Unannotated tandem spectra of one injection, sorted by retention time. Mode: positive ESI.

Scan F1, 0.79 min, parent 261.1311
243.1361	100
217.1342	94
124.9998	90
149.0232	87
169.0649	84
140.0707	70
201.1250	69
243.0997	68
211.0750	68
243.1146	67
217.0970	64
110.0599	60
126.0549	52
142.0869	51
243.0780	51
84.0447	50
173.0944	49
216.1029	49

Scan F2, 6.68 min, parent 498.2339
463.1931	100
385.1655	80
403.1761	75
445.1778	74
431.1690	71
417.1935	61
357.1697	57
449.1825	53
413.1566	53
481.2097	50
119.0855	50
109.0648	49
325.1432	48
123.0804	47
435.2083	45
107.0856	44
367.1540	43
343.1544	43

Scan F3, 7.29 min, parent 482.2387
447.2012	100
429.1850	64
415.1767	56
387.1807	55
369.1699	54
433.1891	54
465.2180	51
401.1956	43
419.0812	43
341.1749	42
119.0857	39
173.0963	38
351.1597	37
419.1602	35
135.0808	34
355.1910	34
149.0962	34
373.1649	34

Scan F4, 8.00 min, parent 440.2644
405.1894	100
440.2602	89
391.1755	84
345.1695	84
373.1647	75
422.2545	73
327.1591	63
359.1856	58
423.2046	56
101.0598	55
299.1639	53
285.1484	49
377.1978	49
313.1436	46
363.1805	44
317.1750	42
387.1761	41
107.0858	38

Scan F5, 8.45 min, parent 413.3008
228.1601	100
197.1644	80
107.0855	77
212.1646	71
81.0702	69
119.0859	68
93.0700	68
95.0857	64
165.0913	64
133.1013	62
227.1758	59
135.0802	57
121.1013	56
95.0489	56
364.1836	55
378.1990	54
109.0650	54
318.1783	53

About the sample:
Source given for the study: Ocean Environmental Samples
Instrument: Q Exactive
Method: Q Exactive
Title: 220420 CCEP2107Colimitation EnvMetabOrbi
